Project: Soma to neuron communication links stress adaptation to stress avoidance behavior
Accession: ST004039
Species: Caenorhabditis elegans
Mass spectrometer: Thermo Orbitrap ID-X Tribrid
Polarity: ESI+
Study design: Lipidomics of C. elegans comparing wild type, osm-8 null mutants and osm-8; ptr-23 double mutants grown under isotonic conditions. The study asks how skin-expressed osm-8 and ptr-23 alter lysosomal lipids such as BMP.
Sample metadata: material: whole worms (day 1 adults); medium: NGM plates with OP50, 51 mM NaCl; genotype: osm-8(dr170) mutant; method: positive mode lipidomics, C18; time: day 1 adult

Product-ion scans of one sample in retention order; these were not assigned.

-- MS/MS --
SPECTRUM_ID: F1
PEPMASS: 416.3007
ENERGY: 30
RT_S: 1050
ProductMz	Relative intensity
59.0602	5317
88.1118	9999
97.9048	3794
102.1275	8119
120.0884	4838
275.7103	4528

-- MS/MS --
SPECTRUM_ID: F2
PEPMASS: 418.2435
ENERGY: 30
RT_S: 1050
ProductMz	Relative intensity
57.9301	4397
74.0964	4543
88.1120	9999
169.1483	3984
283.0576	4206

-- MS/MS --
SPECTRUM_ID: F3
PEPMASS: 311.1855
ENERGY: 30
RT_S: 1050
ProductMz	Relative intensity
68.5912	9999
72.0964	8422
83.2964	9052
89.7716	7519
101.2180	8061
118.8146	9359
186.6748	9252

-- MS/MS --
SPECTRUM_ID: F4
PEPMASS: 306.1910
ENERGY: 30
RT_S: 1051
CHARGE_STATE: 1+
ProductMz	Relative intensity
90.8377	8803
98.9030	9374
117.4288	9462
150.4815	9999
160.0462	9550
160.7448	9701

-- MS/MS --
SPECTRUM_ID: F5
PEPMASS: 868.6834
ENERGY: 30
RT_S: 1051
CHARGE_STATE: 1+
ProductMz	Relative intensity
184.0734	1216
221.9131	177
442.3585	170
868.6833	9999

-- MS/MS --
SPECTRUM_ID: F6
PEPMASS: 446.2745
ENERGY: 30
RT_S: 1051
ProductMz	Relative intensity
59.0605	2248
68.0945	1844
88.1121	9999
102.1277	3857

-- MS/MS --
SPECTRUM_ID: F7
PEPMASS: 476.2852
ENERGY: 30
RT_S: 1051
ProductMz	Relative intensity
59.0605	4680
74.0964	3820
88.1121	9999
97.0657	2580
102.1275	3054
183.7896	2863
187.9705	2932
199.1024	3010
264.9275	3274
421.9027	3413
465.1490	2954

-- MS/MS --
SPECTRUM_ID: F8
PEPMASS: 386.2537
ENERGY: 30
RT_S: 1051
ProductMz	Relative intensity
88.1118	9999
121.9079	1625
138.0595	1748
195.1355	1525

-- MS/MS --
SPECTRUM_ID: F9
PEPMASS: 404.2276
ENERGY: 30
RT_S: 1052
ProductMz	Relative intensity
59.0604	1803
69.4551	1747
71.1440	1861
88.1118	9999
102.1276	1987
346.5854	1938

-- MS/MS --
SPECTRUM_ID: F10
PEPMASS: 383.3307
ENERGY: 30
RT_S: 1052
ProductMz	Relative intensity
72.9797	1941
186.1309	1731
200.0529	1749
383.3321	9999

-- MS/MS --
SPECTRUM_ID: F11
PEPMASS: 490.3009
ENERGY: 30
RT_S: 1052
ProductMz	Relative intensity
59.0606	3022
88.1119	9999
172.1505	2169
311.9695	1914

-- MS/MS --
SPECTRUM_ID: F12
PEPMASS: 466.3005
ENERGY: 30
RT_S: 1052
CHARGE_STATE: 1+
ProductMz	Relative intensity
51.0659	9140
51.1629	7934
53.5078	9999
102.1286	7909
140.7643	8700
146.7895	9623

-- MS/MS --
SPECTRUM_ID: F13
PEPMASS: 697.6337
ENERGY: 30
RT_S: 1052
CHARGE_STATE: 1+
ProductMz	Relative intensity
78.4244	5209
79.6557	5488
88.1120	6830
113.0596	9999
132.6665	5634
288.6140	5932
317.0221	6430
429.5988	6181

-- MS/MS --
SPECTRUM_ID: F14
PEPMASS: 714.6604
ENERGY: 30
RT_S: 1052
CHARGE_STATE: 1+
ProductMz	Relative intensity
92.8805	5048
113.0599	9999
117.6853	5180
147.5336	4816
273.2365	4836

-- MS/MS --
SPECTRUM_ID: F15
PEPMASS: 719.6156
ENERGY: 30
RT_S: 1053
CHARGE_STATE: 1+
ProductMz	Relative intensity
77.4457	2179
719.6163	9999

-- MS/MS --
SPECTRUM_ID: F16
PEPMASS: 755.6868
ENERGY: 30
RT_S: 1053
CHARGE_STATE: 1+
ProductMz	Relative intensity
95.7205	8168
133.7429	8085
136.0836	9999
147.1094	8295
203.8982	8744

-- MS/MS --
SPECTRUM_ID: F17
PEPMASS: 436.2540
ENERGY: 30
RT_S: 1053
ProductMz	Relative intensity
57.0535	534
66.9722	485
71.0856	1780
130.9347	571
149.0232	9999
167.0338	1544
376.0533	538

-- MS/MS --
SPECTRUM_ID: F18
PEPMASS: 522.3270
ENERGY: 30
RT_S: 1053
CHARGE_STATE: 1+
ProductMz	Relative intensity
82.6456	2849
88.1118	9999
385.0184	3205
408.3242	2873

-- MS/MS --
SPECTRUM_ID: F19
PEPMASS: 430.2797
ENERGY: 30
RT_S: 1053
ProductMz	Relative intensity
88.1120	9999
102.1274	2301
355.2343	2441
410.7924	2409

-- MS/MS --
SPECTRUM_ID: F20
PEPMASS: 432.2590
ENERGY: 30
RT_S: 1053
ProductMz	Relative intensity
58.5859	1424
59.0602	1855
69.4968	1487
87.2302	1355
88.1119	9999
95.7283	1474
159.0652	2320
297.4404	1326

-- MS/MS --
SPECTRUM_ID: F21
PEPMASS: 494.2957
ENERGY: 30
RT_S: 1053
ProductMz	Relative intensity
59.0603	8236
69.9541	8837
88.1122	9999
440.4744	8105

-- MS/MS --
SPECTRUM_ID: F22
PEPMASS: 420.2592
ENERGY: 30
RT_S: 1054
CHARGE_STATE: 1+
ProductMz	Relative intensity
58.0306	7621
59.0603	7538
88.1122	9999
331.9408	6723
372.6996	7651

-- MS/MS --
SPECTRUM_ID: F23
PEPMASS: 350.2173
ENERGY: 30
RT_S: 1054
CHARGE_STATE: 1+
ProductMz	Relative intensity
67.0201	8280
73.1131	9999
91.1932	8642
295.7657	8813

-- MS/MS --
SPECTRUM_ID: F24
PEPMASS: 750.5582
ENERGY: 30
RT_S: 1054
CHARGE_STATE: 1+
ProductMz	Relative intensity
88.1119	9999
103.4853	338
105.5915	375
328.3965	329
479.8990	354

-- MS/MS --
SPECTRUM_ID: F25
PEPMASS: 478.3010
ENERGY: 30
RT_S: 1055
ProductMz	Relative intensity
59.0603	330
86.0596	292
88.0390	289
88.1119	9999
99.0439	378
141.0909	257
195.0699	267

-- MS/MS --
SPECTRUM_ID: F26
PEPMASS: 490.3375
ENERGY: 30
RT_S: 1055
ProductMz	Relative intensity
59.0603	3779
88.1119	9999
111.9861	1680
305.0644	1814

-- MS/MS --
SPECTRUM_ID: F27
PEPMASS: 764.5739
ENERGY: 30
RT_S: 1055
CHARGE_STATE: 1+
ProductMz	Relative intensity
102.1275	9999
127.0532	652
137.8485	734
177.0702	878

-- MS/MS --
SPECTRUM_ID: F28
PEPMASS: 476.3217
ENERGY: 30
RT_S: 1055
ProductMz	Relative intensity
59.0602	4641
64.9212	3818
88.1120	9999
129.1719	4382
172.0744	4240
204.1887	4209
271.2743	4199
317.2646	5478

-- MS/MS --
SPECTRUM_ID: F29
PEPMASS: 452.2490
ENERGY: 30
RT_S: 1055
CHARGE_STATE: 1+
ProductMz	Relative intensity
56.9202	3706
88.1115	4677
89.0596	9892
133.0862	9999
189.2145	4299
239.1478	5102
448.9781	5078

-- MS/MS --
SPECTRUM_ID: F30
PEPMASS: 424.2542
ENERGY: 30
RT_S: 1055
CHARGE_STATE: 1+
ProductMz	Relative intensity
89.0599	8656
93.1231	5478
133.0856	9999
162.9787	5317
313.8137	5410
